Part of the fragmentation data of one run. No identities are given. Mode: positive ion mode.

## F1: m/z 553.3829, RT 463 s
553.3829:100 551.3926:24 267.1190:1 550.3776:1 211.0937:1 551.2236:1

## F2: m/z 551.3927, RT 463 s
551.3906:100 549.3760:19 211.0964:13 209.0775:6 341.3024:6 155.0640:5 171.1010:4 173.1562:4 436.0823:4 180.1102:4

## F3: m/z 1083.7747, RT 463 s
1083.7758:100 551.3912:3 552.3913:3 547.3895:1 1079.9783:1 443.3125:1 553.3976:1 226.9521:1 1079.7166:1 555.3646:1

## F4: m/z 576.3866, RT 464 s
576.3868:100 573.3793:3 574.3749:2 319.1825:1 289.1001:1 319.2213:1 507.3708:1 574.4049:1 249.1244:1 317.1748:1

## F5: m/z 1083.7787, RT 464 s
1083.7782:100 551.3961:2 1081.7313:1 574.3960:1 1047.6042:1 573.3779:1 575.3853:1 576.3953:1 1082.2406:1 223.1843:1

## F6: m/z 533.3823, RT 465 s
533.3801:100 195.0994:11 339.2924:9 531.3638:9 251.1211:7 531.8795:6 361.2690:5 340.2903:5 448.7436:4 465.3522:4

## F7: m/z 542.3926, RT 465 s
173.1538:100 231.1937:38 214.1573:34 540.4181:27 311.2210:27 117.0937:26 513.3785:26 540.3547:24 539.4066:22 185.1282:21

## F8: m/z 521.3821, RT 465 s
521.3809:100 519.3641:41 313.2748:19 209.1139:18 113.9554:14 265.1325:13 169.0921:13 506.0872:12 450.0883:11 263.1150:11

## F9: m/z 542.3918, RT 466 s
173.1577:100 231.1939:98 429.2868:78 475.3319:58 369.2812:50 387.2725:43 369.2542:41 317.1747:39 539.3606:38 371.2440:35

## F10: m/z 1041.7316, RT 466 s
1041.7297:100 1039.7159:5 533.3878:4 1038.6914:3 1037.7039:3 226.9501:3 317.1792:2 233.0844:2 239.0931:2 577.4175:2

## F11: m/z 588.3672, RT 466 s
553.3822:100 554.3757:77 553.8826:63 554.8751:44 333.1674:15 555.3773:10 233.1133:8 586.3907:6 287.1927:6 451.3416:5

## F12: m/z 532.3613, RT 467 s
532.3611:100 195.0985:1 251.1256:1 529.3819:1 339.2905:1 277.1364:1 229.1425:1 286.1627:1 279.1507:1

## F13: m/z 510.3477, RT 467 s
510.3478:100 507.3632:3 508.3702:3 441.3355:1 158.9626:1 467.3426:1 442.3728:1 179.1090:1 508.6509:1 379.1463:1

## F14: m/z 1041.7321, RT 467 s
1041.7306:100 1039.7206:5 1039.6292:3 587.2707:3 475.2758:2 229.0453:2 281.8165:2 1037.6484:2 133.0983:2 1038.6996:2

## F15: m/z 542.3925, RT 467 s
510.8480:100 510.3460:100 511.3552:43 173.1522:24 369.2658:21 511.8495:19 540.3865:17 539.4043:16 185.1378:16 371.2396:15

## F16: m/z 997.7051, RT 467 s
997.7037:100 994.6602:2 995.6815:2 993.6649:2 993.6836:2 158.9626:2 687.4883:1 533.3854:1 275.1269:1 617.3722:1

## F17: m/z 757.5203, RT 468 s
365.1370:100 757.5189:84 366.1399:30 754.5456:15 755.5204:11 722.9616:6 753.4708:6 367.1348:5 414.2799:5 413.2648:5

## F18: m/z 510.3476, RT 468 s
510.3473:100 467.3484:4 468.3480:2 507.3716:1 508.3642:1 441.3256:1 469.3497:1 493.3919:1 195.1042:1 443.3262:1

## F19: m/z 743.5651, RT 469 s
743.5637:100 740.5139:3 685.4735:2 707.4777:2 725.4900:2 391.2202:2 287.0847:1 351.2111:1 684.4403:1 410.0692:1

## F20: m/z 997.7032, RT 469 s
997.7022:100 226.9516:7 994.6619:6 995.7294:4 993.6639:4 604.4053:3 995.6831:3 233.1136:3 430.9124:3 489.3289:2

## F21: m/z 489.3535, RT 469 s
233.1147:100 234.1191:16 489.3477:13 235.1300:11 91.9061:4 67.9375:4 287.1420:3 92.0683:3 60.0741:3 442.0543:3

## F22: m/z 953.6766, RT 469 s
953.6777:100 233.1139:7 489.3577:6 949.6493:2 483.3879:2 951.6473:2 293.1746:1 349.1891:1 490.3614:1 234.1129:1

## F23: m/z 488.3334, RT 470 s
488.3336:100 233.1151:60 234.1204:7 235.1288:2 137.0637:1 251.1247:1 331.1929:1 485.3538:1

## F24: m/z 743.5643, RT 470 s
743.5629:100 689.5129:5 741.5305:5 226.9541:4 707.9612:4 674.4679:3 403.2451:3 279.1613:3 175.0545:3 409.2193:3

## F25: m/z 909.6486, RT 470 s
909.6475:100 907.6245:2 905.6359:1 524.4111:1 841.5524:1 235.1337:1 613.4134:1 217.0917:1 226.9498:1 515.3212:1

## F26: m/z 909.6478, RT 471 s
909.6485:100 233.1140:2 907.6310:2 905.6101:2 615.4191:2 906.6267:2 613.4016:2 307.1530:1 491.3426:1 601.3990:1

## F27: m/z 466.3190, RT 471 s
466.3176:100 463.3577:7 135.1172:6 389.3321:4 123.0824:4 354.3197:4 203.9083:4 179.1800:4 158.9619:4 346.9880:4

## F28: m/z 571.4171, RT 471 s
571.4170:100 512.3656:41 317.1732:38 460.2663:35 248.1260:32 401.2556:23 202.1187:22 569.4333:20 174.1268:20 400.2434:19

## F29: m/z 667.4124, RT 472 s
599.4252:100 665.4880:65 600.4324:59 621.4075:25 667.4181:20 664.4682:17 663.4989:15 601.4366:13 599.5342:12 409.2512:12

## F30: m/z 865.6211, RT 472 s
865.6213:100 863.5951:2 477.3686:2 861.5433:1 862.5710:1 403.2750:1 365.1968:1 187.0938:1 401.2490:1 273.0779:1

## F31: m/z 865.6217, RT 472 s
865.6221:100 863.5917:3 477.3509:1 569.3469:1 619.3962:1 250.1606:1 862.4338:1 241.0828:1 864.0775:1 661.4236:1

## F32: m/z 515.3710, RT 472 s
233.1148:100 261.1468:84 515.3726:44 234.1171:18 513.4189:15 164.9031:12 513.3647:10 218.1240:10 361.0591:10 48.9159:10

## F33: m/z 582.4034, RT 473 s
582.4019:100 580.3918:3 579.4108:2 515.3542:2 580.6945:1 580.4191:1 516.3757:1 238.8465:1 260.8848:1 578.6151:1

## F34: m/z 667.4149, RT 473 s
599.4269:100 665.4854:38 600.4278:37 664.4316:21 664.4813:20 601.4297:18 621.4012:15 622.4110:13 191.1080:13 663.9226:11

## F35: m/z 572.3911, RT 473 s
319.1785:100 371.2404:88 513.4103:87 317.1754:83 461.2743:74 570.4141:74 569.3968:68 305.2012:65 124.9426:64 290.8902:64

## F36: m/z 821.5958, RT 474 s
821.5952:100 819.5621:2 787.0303:2 486.3461:1 819.2053:1 563.3467:1 570.8697:1 429.2892:1 313.2132:1 706.7953:1

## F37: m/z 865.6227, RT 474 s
865.6220:100 863.5952:9 862.5860:8 861.5941:6 645.4162:4 265.9659:3 569.3548:3 307.1584:3 319.1935:3 265.7246:3

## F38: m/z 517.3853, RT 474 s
261.1458:100 517.3841:36 233.1154:15 262.1466:14 515.3885:8 235.1263:7 515.3516:6 135.1172:4 130.0821:4 195.1591:4

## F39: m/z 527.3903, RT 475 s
527.3937:100 525.3675:23 323.2665:19 252.9137:16 469.3822:16 223.2817:15 524.4472:14 524.3516:14 113.0082:13 244.0558:13

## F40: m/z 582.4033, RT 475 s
582.4041:100 582.3307:1 581.3938:1

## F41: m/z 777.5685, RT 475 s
777.5687:100 775.5288:2 226.9583:1 475.2992:1 774.0473:1 433.3370:1 773.5389:1 419.2345:1 773.5248:1 549.4190:1

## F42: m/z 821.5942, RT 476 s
821.5932:100 819.5759:14 818.5687:8 817.5744:7 786.5375:5 819.6634:5 483.3913:4 225.1007:4 751.1527:4 752.7886:4

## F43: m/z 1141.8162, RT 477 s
1141.8158:100 1139.7838:1 226.9499:1 1138.7247:1 1137.7034:1 722.4068:1 1074.7433:1 919.1604:1 158.9743:1 222.0383:1

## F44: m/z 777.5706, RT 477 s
777.5659:100 775.5323:9 773.5222:3 774.5111:3 392.4586:3 519.2810:3 743.4931:2 531.3228:2 774.0400:2 774.9855:2

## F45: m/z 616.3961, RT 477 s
582.4011:100 582.9012:91 583.4033:27 583.9085:14 333.1665:8 361.2314:7 614.7372:6 359.1845:6 613.4114:5 614.4066:5

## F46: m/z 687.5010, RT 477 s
687.5007:100 433.2184:19 685.4572:18 685.4935:17 435.2348:14 685.9449:13 684.4524:13 362.2340:11 333.1694:11 361.2316:11

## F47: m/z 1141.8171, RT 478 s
1141.8175:100 1139.8054:2 362.9314:1 615.4816:1 723.3224:1 226.9533:1 1070.7363:1 1139.3618:1 679.4525:1 1138.5555:1

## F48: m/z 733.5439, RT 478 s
733.5422:100 731.5165:10 730.5087:4 729.5036:4 519.3690:3 699.4631:3 195.0998:3 231.1076:3 711.4189:2 662.4413:2

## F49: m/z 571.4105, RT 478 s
173.1537:100 371.2388:47 569.3788:46 571.4106:39 568.8668:36 115.1095:35 185.1349:33 429.2781:32 231.1963:30 317.1742:27

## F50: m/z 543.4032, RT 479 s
261.1441:100 543.4016:56 541.4062:23 262.1505:20 216.1083:14 351.2238:14 263.1487:13 250.1419:13 196.9803:12 445.3331:12

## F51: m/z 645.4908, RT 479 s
645.4908:100 643.4725:16 347.2136:1 389.2152:1 582.4056:1 161.0915:1 531.3326:1 443.3022:1 317.1726:1 407.3505:1

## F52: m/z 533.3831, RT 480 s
533.3817:100 531.3621:10 277.1414:8 226.9516:7 371.2449:6 495.8450:6 518.1730:6 171.0755:6 384.3197:6 190.8662:5

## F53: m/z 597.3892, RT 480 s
597.3915:100 594.4014:24 595.3861:22 226.9508:15 345.2008:15 560.3834:13 533.3848:11 343.1799:11 482.2746:10 534.3904:10

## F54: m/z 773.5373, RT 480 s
773.5373:100 226.9508:22 457.3243:16 771.5211:13 772.0187:12 519.2910:12 430.9001:11 417.2305:11 353.2217:10 473.2881:10

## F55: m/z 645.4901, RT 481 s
645.4905:100 643.4707:15 611.4223:2 347.2163:2 333.1992:1 391.2325:1 337.2270:1 303.1550:1 579.4251:1 361.2379:1

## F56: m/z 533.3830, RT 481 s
533.3766:100 279.1487:8 223.1285:7 531.3745:5 205.1141:5 502.3219:5 151.0257:4 159.9764:4 95.0899:4 121.0678:4

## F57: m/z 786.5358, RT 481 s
786.5389:100 784.5278:10 783.5439:9 226.9502:7 784.5875:6 784.9743:4 447.2819:4 505.2721:4 365.1304:4 360.3264:4

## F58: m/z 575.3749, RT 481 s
575.3773:100 573.4078:41 173.1523:20 317.1743:19 572.4219:9 258.1650:8 337.1211:8 250.1480:8 319.1831:7 501.3330:7

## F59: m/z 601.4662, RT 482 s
601.4643:100 599.4499:19 345.2036:3 535.4017:2 183.0990:2 567.8716:2 533.3877:1 599.6090:1 46.9910:1 155.0728:1

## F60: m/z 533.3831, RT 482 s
533.3817:100 531.3618:7 249.1071:4 531.8572:4 275.1349:4 223.1359:3 279.1707:3 337.1987:3 531.4010:3 327.2931:3

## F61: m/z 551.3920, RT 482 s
551.3923:100 239.1240:23 313.2666:20 549.4280:17 295.1540:14 549.3942:14 503.4114:12 179.1486:11 240.1348:11 279.1485:11

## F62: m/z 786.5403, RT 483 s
786.5387:100 783.5494:14 784.5685:9 361.1999:8 365.1418:7 782.5163:7 505.2889:5 750.0073:5 374.2443:5 503.4159:5

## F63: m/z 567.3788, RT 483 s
567.3801:100 226.9511:24 565.4147:17 362.9243:8 158.9631:8 544.3888:7 233.1075:7 545.3412:6 545.3830:6 544.8817:5

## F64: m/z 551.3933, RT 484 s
551.3956:100 239.1235:45 296.1531:37 125.0965:26 313.2782:22 295.1499:17 549.4171:17 240.1231:16 532.3380:16 124.1021:15

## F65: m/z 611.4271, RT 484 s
611.4272:100 609.4562:2 576.3972:2 608.3450:2 608.3828:2 609.4053:2 333.1664:2 609.7212:2 589.3785:2 466.3156:2

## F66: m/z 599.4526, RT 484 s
599.4478:100 345.1980:26 317.1761:20 597.4270:17 567.3753:16 595.9015:15 597.4378:15 343.2254:14 533.3790:13 489.3199:13

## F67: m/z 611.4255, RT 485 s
611.4264:100 609.4286:2 609.3781:1 608.4559:1 411.3564:1 608.4253:1 585.7103:1 477.3633:1 576.3909:1 582.9224:1

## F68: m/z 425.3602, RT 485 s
425.3601:100 223.0867:6 173.0979:5 175.1182:5 224.1572:5 282.2840:5 408.1593:5 197.1290:5 369.3102:5 300.2825:5

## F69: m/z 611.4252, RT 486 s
611.4257:100 610.4101:1 610.9099:1 611.7868:1 611.6484:1

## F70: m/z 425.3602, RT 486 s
425.3589:100 411.3647:8 159.1196:6 161.1002:5 95.0810:5 131.0844:5 271.2003:5 198.1290:5 103.0570:4 145.0501:4

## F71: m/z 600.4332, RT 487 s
173.1537:100 317.1696:72 345.2029:55 343.2255:38 429.2718:37 115.1131:35 214.1607:31 463.3408:30 117.0898:28 561.4050:27

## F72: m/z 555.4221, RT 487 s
555.4240:100 129.9893:9 553.3830:7 275.1643:6 453.5534:6 481.3146:6 182.0744:6 377.3272:6 215.0630:5 314.2052:5

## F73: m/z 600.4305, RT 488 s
173.1538:100 214.1546:46 317.1705:45 345.2063:35 185.1340:33 535.3889:29 600.4282:23 487.3213:21 261.1454:20 429.2794:20

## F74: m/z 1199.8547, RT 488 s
1199.8546:100 732.3600:1 1112.9152:1 472.1309:1 1065.7942:1 1092.8923:1 675.4514:1 265.9677:1 1183.6290:1 1197.8254:1

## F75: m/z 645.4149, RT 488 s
611.4214:100 611.9210:92 612.4279:29 612.9244:17 643.4587:13 642.4611:7 642.9149:5 361.1971:5 641.4486:4 387.2229:4

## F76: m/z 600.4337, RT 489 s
173.1535:100 345.2043:64 317.1725:50 429.2784:42 311.2169:40 115.1123:38 371.2427:36 231.1923:35 445.3139:32 117.0897:30

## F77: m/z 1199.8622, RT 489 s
1199.8574:100 1197.8398:3 1197.8503:2 1185.6764:1 1176.9758:1 566.3759:1 388.2520:1 411.0761:1 373.1868:1 694.5014:1

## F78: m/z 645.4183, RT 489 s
611.4258:100 611.9270:79 612.4267:37 643.4775:11 612.9263:11 613.4345:4 443.3143:4 642.4764:3 391.2394:3 611.3596:3

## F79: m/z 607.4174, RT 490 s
607.4200:100 139.0779:32 605.4547:23 429.2858:21 525.3448:21 604.4133:21 495.2943:20 505.3309:19 605.4181:17 211.1270:17

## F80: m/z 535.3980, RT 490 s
535.3973:100 255.1548:20 189.0932:19 533.3748:17 270.3121:15 433.3301:14 279.1483:14 245.1137:14 470.3326:13 184.8813:12

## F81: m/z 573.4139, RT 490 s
317.1721:100 318.1745:20 573.4178:18 571.4540:7 571.4025:4 315.1584:3 320.1769:3 510.8135:2 319.1895:2 111.8552:2

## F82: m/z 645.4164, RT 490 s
611.4244:100 611.9260:81 612.4290:34 643.4687:23 612.9261:10 642.4570:7 389.2375:5 611.3538:4 317.1790:4 613.4382:4

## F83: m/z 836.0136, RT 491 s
836.0164:100 226.9512:29 832.5978:26 833.5795:22 833.5314:16 362.9250:15 430.9202:14 634.8891:12 832.5221:12 834.3486:11

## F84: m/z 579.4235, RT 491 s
579.4175:100 577.4196:43 307.1959:27 211.0869:19 472.3622:17 457.8079:16 207.0988:15 292.1541:15 293.1389:15 511.3530:15

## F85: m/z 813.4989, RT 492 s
813.5020:100 811.5564:21 226.9485:15 810.5786:15 265.9651:13 810.5473:12 365.1312:12 811.6003:10 472.3573:9 471.3469:9

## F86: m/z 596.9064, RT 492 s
317.1744:100 596.9022:26 573.3994:25 573.8870:20 429.2796:12 544.3693:11 311.2166:10 318.1756:9 574.3997:9 485.3371:9

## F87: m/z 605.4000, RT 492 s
603.4182:100 545.3837:49 317.1725:45 381.1537:41 433.2537:39 333.1574:37 347.2184:33 321.1627:32 225.0794:32 207.0689:31

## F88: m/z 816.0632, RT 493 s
816.0608:100 813.4957:66 814.5402:51 813.9960:44 814.5001:33 813.5675:21 471.3407:10 365.1404:10 812.5259:10 813.6738:8

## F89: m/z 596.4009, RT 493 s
596.4009:100 317.1725:48 573.3975:7 214.1514:6 594.4551:6 318.1782:6 593.4411:6 173.1535:5 429.2886:5 226.9500:4

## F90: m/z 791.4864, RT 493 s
791.4830:100 787.5432:21 789.5520:20 788.5586:17 365.1335:11 789.0292:10 727.4200:8 789.2079:8 775.1212:8 787.9796:8

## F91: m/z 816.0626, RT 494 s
816.0569:100 813.5303:35 814.0065:21 814.5239:21 381.2972:12 226.9513:12 573.4034:12 546.3672:11 812.5982:11 561.4146:10

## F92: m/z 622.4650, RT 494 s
622.4645:100 619.4520:28 619.5010:20 291.1992:14 620.3988:11 620.4469:11 363.2034:11 589.4265:10 620.1083:10 440.2703:9

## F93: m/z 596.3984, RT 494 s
596.3994:100 317.1713:41 158.9655:9 343.1885:8 183.0959:8 226.9526:8 315.1649:7 574.3900:6 594.4194:6 593.4410:6

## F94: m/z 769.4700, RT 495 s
769.4708:100 226.9553:44 362.9199:25 430.9154:25 766.1693:16 389.3137:14 431.9139:14 634.8811:14 767.5645:14 765.5467:12

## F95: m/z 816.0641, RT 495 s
816.0577:100 814.5434:31 813.5917:13 813.7974:9 813.5376:8 226.9499:8 505.3926:7 813.9977:7 679.4824:6 334.1628:6

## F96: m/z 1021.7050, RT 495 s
1021.6980:100 362.9279:25 226.9498:21 1019.6469:20 236.9782:18 575.4161:16 1019.6974:16 711.4288:14 1017.7065:14 1019.7598:14

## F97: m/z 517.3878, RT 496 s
233.1166:100 517.3864:26 234.1196:14 235.1293:8 261.1490:8 155.9557:5 206.0928:4 251.1311:4 128.9850:4 244.1717:4

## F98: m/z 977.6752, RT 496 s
977.6752:100 975.6568:7 226.9496:6 973.6811:6 233.1135:5 498.8845:5 547.4203:5 647.5068:5 633.7616:5 975.6959:5

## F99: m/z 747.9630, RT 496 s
747.9621:100 745.5322:60 744.5153:29 679.5441:27 744.5316:22 680.5523:19 362.9217:19 677.9609:19 745.3356:19 435.2404:18

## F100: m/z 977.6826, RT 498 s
977.6793:100 226.9515:61 158.9658:17 477.2555:17 517.3951:17 235.1347:17 451.2762:16 973.1304:16 973.5963:16 226.9872:15

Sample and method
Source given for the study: Homo sapiens
Mass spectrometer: maXis
Study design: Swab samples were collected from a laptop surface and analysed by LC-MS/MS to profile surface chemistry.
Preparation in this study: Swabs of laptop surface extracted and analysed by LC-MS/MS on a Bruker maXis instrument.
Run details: setting: laptop surface; material: laptop surface swab
Data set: laptop v3
Tags: Laptop
MassIVE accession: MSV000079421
